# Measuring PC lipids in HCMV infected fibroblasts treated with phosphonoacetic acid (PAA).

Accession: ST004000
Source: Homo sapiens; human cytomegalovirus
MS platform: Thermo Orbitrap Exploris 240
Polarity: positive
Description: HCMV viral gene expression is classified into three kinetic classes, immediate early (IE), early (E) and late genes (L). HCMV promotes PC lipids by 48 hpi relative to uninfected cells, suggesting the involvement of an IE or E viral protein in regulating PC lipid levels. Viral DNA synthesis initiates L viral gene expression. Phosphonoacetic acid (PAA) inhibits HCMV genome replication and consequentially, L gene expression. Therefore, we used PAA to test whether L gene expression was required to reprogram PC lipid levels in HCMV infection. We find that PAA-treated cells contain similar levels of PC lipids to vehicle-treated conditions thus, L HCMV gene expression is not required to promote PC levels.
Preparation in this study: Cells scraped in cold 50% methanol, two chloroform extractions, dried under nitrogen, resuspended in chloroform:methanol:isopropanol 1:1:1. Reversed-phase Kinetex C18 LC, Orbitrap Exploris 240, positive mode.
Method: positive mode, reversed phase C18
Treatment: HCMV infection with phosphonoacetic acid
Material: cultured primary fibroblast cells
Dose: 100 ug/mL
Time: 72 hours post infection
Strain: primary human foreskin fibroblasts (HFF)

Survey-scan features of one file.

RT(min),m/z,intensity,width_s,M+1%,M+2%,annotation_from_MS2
7.55,1488.1002,2.7e6,4,104,59,
7.55,799.5443,2.1e6,11,-,-,
7.55,706.5736,2.0e6,10,52,-,
7.56,792.5538,1.0e7,6,46,-,
7.56,745.5928,4.7e6,14,-,-,
7.56,1512.0990,2.1e6,4,-,-,
7.56,845.6738,1.3e6,6,-,-,
7.58,540.5347,2.6e6,4,-,-,
7.58,738.5428,2.4e6,10,-,-,C42H77NO7P+
7.58,730.5733,1.4e6,10,-,-,
7.58,1551.1217,1.4e6,10,122,99,
7.58,785.0853,1.2e6,10,-,-,
7.59,1546.1783,1.3e7,8,95,51,
7.59,798.6009,5.4e6,16,64,-,C45H85NO8P+
7.59,1528.1288,3.9e6,9,97,88,
7.59,1537.1085,1.7e6,7,-,-,
7.59,1514.1089,1.3e6,6,-,-,
7.61,768.5537,6.9e7,6,48,-,
7.61,1554.1439,4.1e6,6,95,54,
7.61,790.5328,3.5e6,7,47,-,
7.61,1576.1328,1.2e6,6,101,107,
7.61,833.5861,1.1e6,12,-,-,
7.62,786.6004,5.6e8,10,49,13,C44H85NO8P+
7.62,1572.1941,8.7e6,6,77,41,
7.62,732.5894,3.3e6,10,-,-,C41H83NO7P+
7.62,818.6068,2.5e6,11,62,-,
7.62,739.5469,1.3e6,10,-,-,
7.62,1568.1619,1.1e6,17,-,-,
7.62,1594.1737,8.9e5,8,-,-,
7.64,794.6052,1.5e7,11,56,-,PC O-38:5; C46H84NO7P [M+H]+
7.64,824.5566,2.8e6,12,54,-,
7.64,480.3083,1.4e6,4,-,-,
7.64,1596.1907,1.4e6,7,-,-,
7.64,831.6414,1.1e6,10,-,-,
7.64,676.5276,1.1e6,8,-,-,
7.66,268.2999,2.8e6,4,-,-,C18H38N+
7.67,810.6005,3.9e7,20,53,-,C46H84NO8P [M+H]+
7.67,794.5689,5.8e6,10,58,-,
7.67,563.4667,1.5e6,5,-,-,
7.67,757.5565,1.3e6,10,-,-,
7.69,1108.7707,2.2e6,6,93,-,
7.69,1130.7521,2.0e6,4,60,-,
7.69,830.6385,1.7e6,11,-,-,
7.69,733.5928,1.6e6,11,-,-,
7.69,842.5905,1.2e6,18,-,-,
7.70,537.5350,2.8e7,6,37,7,C34H69N2O2+
7.70,638.6555,2.5e7,5,37,9,
7.70,726.5431,1.8e7,6,44,-,
7.70,624.6399,1.7e7,5,43,12,
7.70,596.6086,5.1e6,6,49,-,
7.70,610.6243,3.7e6,6,58,-,
7.70,748.5252,2.4e6,5,36,-,
7.70,944.5566,1.6e6,15,67,-,
7.70,860.6169,1.1e6,15,54,-,
7.72,702.5430,3.6e7,6,42,9,C39H77NO7P+
7.72,1134.7865,8.4e6,6,60,28,
7.72,809.6524,1.6e6,10,46,-,
7.72,1488.1364,1.5e6,6,114,-,
7.72,610.1842,1.1e6,7,38,-,
7.72,1511.1217,1.0e6,4,113,81,
7.74,1156.7683,6.6e6,6,61,26,
7.74,724.5251,4.9e6,6,39,-,C39H76NO7P [M+Na]+
7.74,1172.7412,1.0e6,5,61,-,
7.75,824.6157,1.8e6,16,58,-,C47H87NO8P+
7.77,774.6007,2.6e7,12,49,12,
7.77,836.6162,9.5e6,16,48,-,
7.78,774.5407,3.4e6,10,47,-,
7.78,1194.8164,2.0e6,5,87,32,
7.78,720.5543,1.1e6,5,-,-,
7.80,758.6046,9.6e5,15,56,-,
7.83,728.5588,1.3e7,8,48,11,
7.83,776.5598,5.1e6,6,46,-,C45H79NO7P+
7.83,759.6366,2.9e6,10,-,-,C43H88N2O6P+
7.83,750.5388,1.7e6,5,55,-,
7.85,720.5901,1.3e7,12,47,13,
7.85,740.5585,1.7e6,7,44,-,
7.86,752.5589,2.1e7,11,47,-,
7.86,744.5901,1.1e7,11,46,-,
7.88,812.6162,3.3e7,18,53,-,C46H86NO8P [M+H]+
7.88,792.5515,3.2e6,7,61,-,
7.88,1361.8640,2.3e6,5,80,31,
7.88,1339.8814,1.3e6,5,69,-,
7.88,1522.1180,1.1e6,4,66,39,
7.89,770.5695,3.1e7,6,47,-,
7.89,800.6161,1.1e7,10,55,15,C45H86NO8P [M+H]+
7.89,1516.1260,2.7e6,5,80,40,
7.89,566.5507,2.4e6,5,35,-,Cer 36:1;O2; C36H71NO3 [M+H]+
7.89,548.5398,2.2e6,4,33,-,C36H70NO2+
7.89,847.6899,1.8e6,6,55,-,
7.89,946.7186,1.4e6,4,74,-,
7.89,1538.1127,1.3e6,5,78,66,
7.89,1498.1182,1.2e6,6,92,68,
7.89,833.6751,9.3e5,5,83,-,
7.89,968.7010,8.8e5,5,49,-,
7.91,746.5698,8.0e7,6,45,12,
7.91,785.6529,1.2e7,9,52,14,C45H90N2O6P+
7.91,768.5517,8.5e6,7,50,-,
7.91,1492.1288,2.8e6,5,114,48,
7.91,820.6208,2.0e6,27,55,-,PC O-40:6; C48H86NO7P [M+H]+
7.91,1514.1107,1.6e6,4,105,-,
7.91,784.5259,1.3e6,6,53,-,
7.91,605.5497,1.1e6,6,46,-,
7.91,790.5328,9.2e5,7,44,-,
7.93,746.6055,6.2e7,10,50,13,
7.93,770.6053,8.1e6,14,52,-,
7.93,763.6040,4.6e6,10,30,6,
7.93,862.6314,1.3e6,13,60,-,PC 42:6; C50H88NO8P [M+H]+
7.93,808.6665,9.1e5,5,-,-,
7.93,807.6353,8.3e5,11,44,-,
7.94,796.5849,8.6e6,8,47,-,
7.94,778.5743,6.2e6,11,41,-,
7.94,972.7342,5.3e6,4,57,22,C54H101NO13 [M+H]+
7.94,994.7161,3.3e6,5,52,19,
7.94,818.5668,1.2e6,5,49,-,
7.94,435.3216,1.1e6,30,-,-,
7.94,558.5092,8.5e5,4,-,-,
7.96,716.5590,1.8e6,10,40,-,PC O-32:2; C40H78NO7P [M+H]+
7.96,800.5571,1.1e6,8,45,-,
8.01,811.6685,2.4e7,10,51,15,SM 42:3;O2; C47H91N2O6P [M+H]+
8.01,772.6213,1.5e7,11,50,10,PC O-36:2; C44H86NO7P [M+H]+
8.01,772.5850,9.2e6,10,43,-,C43H83NO8P+
8.01,796.6209,8.2e6,14,57,-,
8.01,838.6319,8.1e6,13,-,-,
8.01,833.6503,2.7e6,10,59,14,C47H91N2NaO6P+
8.01,794.5671,1.8e6,10,-,-,C43H82NNaO8P+
8.01,734.6045,1.0e6,13,57,-,C41H84NO7P [M+H]+
8.02,788.6160,2.4e8,10,49,14,C44H86NO8P [M+H]+
8.02,810.5986,1.5e7,10,-,-,C44H86NNaO8P+
8.02,946.5730,2.4e6,11,53,19,
8.02,826.5725,2.2e6,10,48,26,C44H86KNO8P+
8.02,832.6544,9.0e5,9,-,-,
8.04,1576.2266,9.9e5,7,117,50,
8.05,839.6352,4.5e6,13,27,7,
8.05,584.5245,2.0e6,6,42,-,DG 32:1; C35H66O5 [M+NH4]+
8.05,826.6315,1.2e6,19,74,22,
8.07,754.5744,1.1e7,6,54,-,C43H81NO7P+
8.07,776.5568,2.1e6,10,55,-,
8.07,823.6392,8.4e5,22,32,-,
8.10,814.6317,3.1e7,13,51,15,
8.10,1136.8021,6.3e6,5,62,24,
8.10,1158.7840,5.8e6,6,62,23,
8.10,799.6684,5.5e6,9,56,15,C46H92N2O6P+
8.10,684.2027,1.6e6,5,52,40,
8.15,802.5722,1.2e6,11,-,-,
8.16,1342.9267,5.6e6,5,94,53,
8.16,707.4908,4.2e6,6,42,9,
8.16,1413.0046,3.5e6,5,119,61,
8.16,850.6095,2.0e6,5,77,-,
8.16,1427.0194,1.8e6,5,114,-,
8.16,1385.9773,1.6e6,5,-,-,
8.16,864.6234,1.4e6,5,73,-,
8.16,1070.7579,1.3e6,6,82,-,
8.16,1162.8187,1.2e6,5,54,-,
8.16,1398.9894,1.1e6,3,84,-,
8.16,701.4094,1.1e6,6,66,-,
8.16,610.5401,1.0e6,9,-,-,
8.16,804.6042,8.4e5,4,-,-,
8.18,764.5739,2.1e8,6,53,14,
8.18,750.5583,1.4e8,6,51,15,
8.18,663.4534,9.1e7,6,46,11,
8.18,722.5271,3.6e7,6,46,13,
8.18,736.5427,3.0e7,6,47,14,
8.18,680.4800,2.5e7,6,50,13,
8.18,730.5743,8.6e6,7,49,15,C41H81NO7P+
8.18,778.5894,4.9e6,5,60,109,
8.18,685.4353,3.7e6,6,42,-,
8.18,778.5533,3.4e6,6,52,21,
8.18,593.5977,1.9e6,6,38,-,
8.18,822.6356,1.7e6,25,-,-,PC O-40:5; C48H88NO7P [M+H]+
8.18,878.6430,9.2e5,6,66,-,
8.20,565.5665,2.2e7,5,40,8,C36H73N2O2+
8.20,638.6558,4.0e6,5,43,-,
8.20,784.6656,3.4e6,4,48,-,HexCer 40:1;O2; C46H89NO8 [M+H]+
8.20,806.6480,2.4e6,4,43,-,
8.20,1228.0114,1.5e6,5,75,-,
8.20,694.7187,1.2e6,7,57,-,
8.20,760.6195,9.4e5,15,47,-,C43H87NO7P+
8.20,774.5385,8.3e5,7,-,-,
8.21,666.6869,2.0e7,5,44,11,
8.21,652.6712,1.3e7,5,42,11,
8.21,624.6401,5.2e6,5,40,10,
8.21,680.7027,1.0e6,7,38,-,
8.23,798.6003,4.9e6,7,54,-,
8.24,810.6816,1.0e7,5,46,16,
8.24,832.6635,7.8e6,5,51,15,
8.24,911.8022,2.3e6,4,61,-,
8.24,848.6375,1.6e6,4,56,22,
8.24,869.7550,1.5e6,5,60,-,
8.24,883.7708,1.2e6,4,40,-,
8.24,820.5830,1.2e6,6,57,-,C45H84NNaO8P+
8.24,792.6705,1.0e6,5,54,-,
8.24,897.7856,9.4e5,5,67,-,
8.26,864.6505,9.8e5,11,62,-,
8.28,802.6318,1.9e6,14,50,16,PC 37:1; C45H88NO8P [M+H]+
8.29,756.5900,2.8e6,9,53,20,C43H83NO7P+
8.31,787.6686,1.6e7,9,52,12,
8.31,798.6365,2.8e6,15,48,-,C46H88NO7P [M+H]+
8.31,809.6502,2.0e6,9,43,-,
8.32,974.7499,4.0e6,5,62,28,Hex2Cer 42:1;O2; C54H103NO13 [M+H]+
8.32,996.7316,2.9e6,5,62,28,
8.34,813.6842,8.2e7,10,53,15,C47H93N2O6P [M+H]+
8.34,748.6214,3.0e6,12,48,16,PC O-34:0; C42H86NO7P [M+H]+
8.34,774.6007,2.3e6,8,52,-,
8.36,835.6662,9.9e6,11,56,16,C47H93N2NaO6P+
8.36,840.6475,4.3e6,13,48,-,
8.36,971.6407,1.8e6,12,53,15,
8.36,851.6402,1.3e6,9,63,-,
8.36,828.6472,8.5e5,13,52,21,
8.39,824.6515,9.9e5,25,53,-,PC O-40:4; C48H90NO7P [M+H]+
8.39,806.6062,9.0e5,9,47,-,C47H85NO7P+
8.44,586.5404,1.9e6,6,45,9,DG 32:0; C35H68O5 [M+NH4]+
8.44,800.6166,1.9e6,8,44,-,C45H86NO8P [M+H]+
8.44,628.5872,1.6e6,6,46,-,
8.44,591.4959,1.5e6,6,42,-,
8.44,866.6631,1.1e6,15,58,-,
8.45,774.6368,3.1e6,13,41,13,C44H88NO7P [M+H]+
8.45,551.5032,2.5e6,4,33,9,C35H67O4+
8.45,620.5976,1.7e6,8,50,11,
8.45,670.6345,1.5e6,5,51,-,
8.45,602.5870,8.9e5,8,46,13,C40H76NO2+
8.47,839.7001,1.9e6,11,50,16,C49H95N2O6P [M+H]+
8.48,758.2216,1.6e6,6,67,54,
8.50,782.6059,2.9e6,7,41,-,C45H85NO7P+
8.50,804.5871,9.8e5,8,41,-,
8.52,816.6476,3.1e6,13,54,16,PC 38:1; C46H90NO8P [M+H]+
8.53,612.5560,4.2e6,5,38,8,DG 34:1; C37H70O5 [M+NH4]+
8.53,696.6500,2.3e6,5,41,12,
8.53,654.6030,2.1e6,6,43,9,
8.53,617.5115,1.8e6,5,35,-,
8.53,668.6187,1.1e6,6,43,-,
8.53,682.6344,9.3e5,5,41,-,
8.55,628.6026,2.4e6,6,52,10,C42H78NO2+
8.55,801.6841,2.2e6,11,52,14,
8.55,668.5950,1.3e6,6,50,-,C42H79NNaO3+
8.56,646.6131,6.2e6,6,48,12,C42H79NO3 [M+H]+
8.56,747.7337,1.7e6,6,55,14,
8.56,733.7179,9.3e5,5,54,-,
8.60,827.6999,1.4e6,12,47,20,
8.63,812.6973,1.2e7,5,-,-,
8.63,834.6791,1.1e7,5,50,14,
8.63,913.8176,2.1e6,5,66,18,
8.63,871.7707,1.9e6,5,50,16,C51H103N2O8+
8.63,758.6057,1.8e6,7,48,19,
8.63,850.6528,1.4e6,5,50,-,
8.63,794.6863,1.3e6,5,55,17,C48H93NO8 [M+H-H2O]+
8.63,899.8019,1.2e6,5,51,16,
8.63,885.7864,1.1e6,5,60,17,
8.63,680.6187,9.0e5,6,43,-,
8.63,722.6658,8.6e5,7,48,14,
8.64,842.6632,2.6e6,14,59,16,
8.64,638.5716,1.9e6,6,39,9,C39H76NO5+
8.66,634.6130,1.5e6,5,51,15,Cer 41:2;O2; C41H79NO3 [M+H]+
8.66,616.6022,8.3e5,5,39,-,C41H78NO2+
8.68,593.5977,5.1e6,5,38,7,C38H77N2O2+
8.68,694.7183,4.2e6,5,46,14,
8.68,680.7027,2.7e6,5,44,11,
8.68,838.7136,1.5e6,4,53,-,HexCer 44:2;O2; C50H95NO8 [M+H]+
8.68,652.6713,1.3e6,7,47,-,
8.68,860.6950,1.3e6,6,79,25,
8.69,662.5719,8.3e5,5,42,-,DG 38:4; C41H72O5 [M+NH4]+
8.71,784.6213,9.6e5,9,52,21,C45H87NO7P+
8.76,868.6788,8.9e5,17,-,-,PC 42:3; C50H94NO8P [M+H]+
8.77,837.6818,4.3e6,11,50,13,C47H95N2NaO6P+
8.77,973.6563,1.2e6,11,47,-,
8.79,815.6998,2.7e7,11,52,14,
8.79,802.6322,9.1e5,8,46,13,C45H89NO8P+
8.84,622.6131,5.2e6,5,43,12,
8.84,841.7156,3.3e6,12,54,16,
8.84,604.6025,2.7e6,5,43,9,C40H78NO2+
8.84,723.7336,1.6e6,5,48,14,
8.84,828.6475,1.3e6,7,49,14,
8.84,644.5950,1.3e6,4,33,7,
8.84,709.7171,8.7e5,6,57,-,
8.85,832.2403,9.2e5,6,84,72,
8.88,648.6287,2.6e7,5,50,10,
8.88,630.6180,1.1e7,5,47,11,C42H80NO2+
8.88,749.7493,7.6e6,5,55,17,
8.88,670.6106,5.3e6,5,49,13,
8.88,735.7336,4.6e6,5,46,15,
8.88,707.7022,2.9e6,5,49,-,
8.88,721.7180,2.8e6,5,59,-,
8.88,692.6663,1.0e6,5,53,15,
8.88,686.5845,1.0e6,5,48,-,
8.92,614.5716,1.1e7,5,40,9,DG 34:0; C37H72O5 [M+NH4]+
8.92,1267.1484,1.1e6,5,59,38,
8.92,341.3050,8.4e5,5,16,-,C21H41O3+
8.93,579.5344,1.6e7,5,39,9,C37H71O4+
8.93,656.6185,8.1e6,5,44,11,
8.93,619.5269,7.7e6,5,44,8,
8.93,698.6656,7.0e6,5,49,12,
8.93,670.6343,4.4e6,5,42,11,
8.93,684.6499,3.1e6,5,48,11,
8.93,635.5009,2.0e6,5,46,8,
8.93,1216.0646,1.8e6,4,69,28,
8.93,1009.8037,1.2e6,5,75,23,
9.00,640.5873,1.8e6,5,36,-,DG 36:1; C39H74O5 [M+NH4]+
9.00,682.6342,8.9e5,5,47,-,
9.00,724.6811,8.7e5,5,42,14,
9.01,674.6447,1.3e6,5,53,11,Cer 44:3;O2; C44H83NO3 [M+H]+
9.05,650.6446,1.5e6,5,46,12,
9.05,844.6788,8.9e5,15,51,-,
9.06,636.6288,1.4e6,5,46,12,
9.06,862.7104,1.0e6,5,62,-,
9.06,840.7287,9.8e5,5,-,-,HexCer 44:1;O2; C50H97NO8 [M+H]+
9.11,662.6443,9.0e5,5,46,-,Cer 43:2;O2; C43H83NO3 [M+H]+
9.14,870.6944,2.0e6,17,63,-,PC 42:2; C50H96NO8P [M+H]+
9.22,830.6630,1.2e6,6,58,14,C47H93NO8P+
9.29,650.6443,1.9e7,5,46,10,
9.29,632.6336,8.8e6,5,42,10,C42H82NO2+
9.29,751.7649,5.7e6,5,53,14,
9.29,672.6263,4.1e6,5,45,12,
9.29,737.7493,3.2e6,5,53,12,
9.29,723.7335,1.9e6,5,47,12,
9.29,709.7181,1.9e6,5,51,12,
9.29,694.6819,1.2e6,5,43,-,C43H88N3O3+
9.33,676.6601,3.0e6,5,46,12,
9.33,658.6493,1.0e6,4,48,14,C44H84NO2+
9.33,777.7806,9.3e5,5,50,-,
9.38,1272.1275,9.1e6,5,80,36,
9.40,607.5655,4.4e7,5,43,11,C39H75O4+
9.40,642.6028,3.8e7,5,42,10,DG 36:0; C39H76O5 [M+NH4]+
9.40,647.5582,2.1e7,5,42,9,
9.40,684.6499,2.0e7,5,47,12,
9.40,726.6968,1.8e7,5,50,15,
9.40,698.6655,1.1e7,5,44,12,
9.40,712.6811,9.2e6,5,42,12,
9.40,663.5322,4.6e6,5,43,10,
9.40,341.3049,3.7e6,5,23,-,C21H41O3+
9.40,1037.8350,2.6e6,6,83,26,
9.40,669.6136,2.0e6,5,35,-,
9.40,783.5335,1.3e6,5,46,10,
9.40,625.5764,1.2e6,5,51,-,C39H77O5+
9.58,872.7101,1.2e6,16,62,16,
9.64,898.7256,2.0e6,17,55,-,
9.74,678.6756,1.2e6,5,55,-,
9.90,647.4585,8.3e5,5,51,9,C42H64O3P+
10.14,900.7412,1.2e6,19,-,-,PC 44:1; C52H102NO8P [M+H]+
10.57,1447.0366,1.0e6,9,81,44,
11.25,880.7175,6.4e6,5,69,23,
11.25,922.7645,2.4e6,5,65,22,
11.25,964.8113,2.1e6,5,79,31,
11.25,950.7954,1.7e6,6,75,29,
11.25,936.7798,1.3e6,5,69,29,
11.31,803.5431,1.1e6,247,-,-,C48H76NaO8+
11.34,794.7230,1.2e6,7,52,19,
11.46,820.7387,1.2e6,9,54,14,TG 48:2; C51H94O6 [M+NH4]+
11.55,846.7544,8.3e5,9,61,-,TG 50:3; C53H96O6 [M+NH4]+
11.70,796.7387,1.4e6,6,62,-,TG 46:0; C49H94O6 [M+NH4]+
11.73,714.6182,5.2e6,6,58,12,CE 22:6; C49H76O2 [M+NH4]+
11.73,756.6653,1.7e6,5,64,14,
11.73,798.7125,1.2e6,6,65,23,
11.73,770.6807,9.6e5,5,50,15,
11.73,719.5734,8.5e5,6,62,-,
11.78,822.7543,4.9e6,7,53,17,TG 48:1; C51H96O6 [M+NH4]+
11.78,906.8481,2.4e6,7,59,20,
11.78,864.8013,1.9e6,7,58,-,
11.78,892.8319,1.5e6,7,56,20,
11.78,878.8165,1.0e6,7,64,-,
11.81,369.3516,7.6e6,6,30,5,C27H45+
11.81,645.5578,1.8e6,6,50,12,
11.81,682.6495,1.7e6,6,49,9,
11.81,640.6026,1.3e6,6,64,14,C43H78NO2+
11.81,724.6965,9.3e5,6,64,16,
11.84,690.6182,2.5e6,6,54,13,CE 20:4; C47H76O2 [M+NH4]+
11.84,732.6651,1.0e6,6,56,-,
11.84,774.7121,9.4e5,5,57,-,
11.87,890.8169,2.2e6,8,60,-,
11.89,848.7700,5.1e6,9,64,21,TG 50:2; C53H98O6 [M+NH4]+
11.89,932.8636,2.3e6,9,66,24,
11.89,918.8478,1.4e6,10,63,-,
11.89,904.8324,1.2e6,9,71,-,
11.90,758.6810,8.7e5,5,57,-,
11.92,716.6339,2.7e6,5,53,15,CE 22:5; C49H78O2 [M+NH4]+
11.92,692.6338,2.0e6,5,57,14,
11.92,734.6807,1.1e6,5,43,-,
11.95,666.6181,4.7e6,6,47,12,C45H80NO2+
11.95,708.6651,2.3e6,6,54,18,
11.95,750.7121,1.7e6,6,61,21,
11.95,671.5735,1.5e6,6,56,15,
11.95,722.6807,1.2e6,6,54,-,
11.95,898.7857,1.0e6,7,69,-,C57H100O6 [M+NH4]+
11.95,736.6965,9.8e5,7,72,-,
11.97,958.8792,1.4e6,10,59,25,
11.97,944.8634,8.5e5,10,75,-,
11.99,874.7856,3.2e6,10,60,20,TG 52:3; C55H100O6 [M+NH4]+
11.99,916.8324,1.2e6,10,68,-,
11.99,836.7701,9.4e5,5,52,16,TG 49:1; C52H98O6 [M+NH4]+
12.05,716.6339,2.0e6,5,55,16,CE 22:5; C49H78O2 [M+NH4]+
12.05,758.6810,8.5e5,5,59,-,
12.08,862.7858,9.9e5,7,64,20,
12.08,742.6495,8.3e5,5,58,16,CE 24:6; C51H80O2 [M+NH4]+
12.11,900.8011,1.0e6,20,-,-,
12.13,824.7701,3.4e6,6,62,17,
12.13,908.8633,1.7e6,6,65,26,C57H114NO6+
12.13,866.8169,1.4e6,6,52,18,
12.13,894.8442,1.2e6,11,68,21,
12.13,880.8325,1.1e6,6,57,16,
12.18,734.6807,1.2e6,6,53,-,
12.19,892.8325,3.9e6,6,66,-,
12.19,692.6338,2.7e6,7,49,14,CE 20:3; C47H78O2 [M+NH4]+
